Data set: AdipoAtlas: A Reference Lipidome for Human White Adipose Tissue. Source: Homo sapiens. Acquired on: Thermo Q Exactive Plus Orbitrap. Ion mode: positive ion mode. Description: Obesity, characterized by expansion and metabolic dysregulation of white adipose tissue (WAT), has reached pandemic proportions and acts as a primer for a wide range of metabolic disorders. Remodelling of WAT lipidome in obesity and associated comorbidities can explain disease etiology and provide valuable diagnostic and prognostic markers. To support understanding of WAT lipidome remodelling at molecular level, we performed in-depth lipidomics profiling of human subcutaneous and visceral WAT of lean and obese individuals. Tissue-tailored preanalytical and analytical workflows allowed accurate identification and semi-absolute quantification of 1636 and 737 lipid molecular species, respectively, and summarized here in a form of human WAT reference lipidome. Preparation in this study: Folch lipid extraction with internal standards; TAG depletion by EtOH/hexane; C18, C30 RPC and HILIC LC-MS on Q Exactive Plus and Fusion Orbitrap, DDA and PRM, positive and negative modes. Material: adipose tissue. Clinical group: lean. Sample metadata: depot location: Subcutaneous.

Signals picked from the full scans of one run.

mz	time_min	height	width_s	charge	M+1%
312.253	0.65	1.1e6	3	-	-
674.463	0.66	2.6e6	8	-	-
372.275	0.66	2.2e6	8	-	-
289.216	0.66	2.1e6	7	-	-
358.259	0.66	2.0e6	9	-	-
311.258	0.66	1.8e6	7	-	-
295.210	0.66	1.8e6	9	-	-
334.311	0.66	1.7e6	8	-	-
376.306	0.66	1.7e6	10	-	-
312.326	0.66	1.7e6	8	-	-
273.221	0.66	1.6e6	6	-	-
226.123	0.66	1.4e6	7	-	-
256.227	0.66	1.4e6	8	-	-
634.650	0.66	1.3e6	6	-	-
592.406	0.66	1.2e6	4	-	-
321.243	0.66	1.2e6	8	-	-
233.211	0.66	1.2e6	7	-	-
331.002	0.66	1.2e6	6	-	-
295.191	0.66	1.2e6	6	-	-
526.361	0.66	1.1e6	5	-	-
332.280	0.66	1.1e6	8	-	-
460.255	0.66	1.0e6	9	-	-
303.289	0.66	1.0e6	5	-	-
836.771	0.66	1.0e6	4	-	-
315.123	0.66	9.6e5	5	-	-
326.233	0.66	9.5e5	5	-	-
767.695	0.66	9.0e5	5	-	-
458.348	0.67	2.6e6	7	-	-
366.373	0.67	2.6e6	8	-	-
322.295	0.67	2.4e6	9	-	-
172.141	0.67	2.3e6	7	-	-
303.232	0.67	2.3e6	7	-	-
270.243	0.67	2.0e6	11	-	-
523.473	0.67	1.9e6	6	-	-
211.054	0.67	1.8e6	7	-	-
253.144	0.67	1.8e6	7	-	-
261.243	0.67	1.7e6	8	-	-
480.426	0.67	1.7e6	10	-	-
253.180	0.67	1.7e6	8	-	-
223.169	0.67	1.7e6	8	-	-
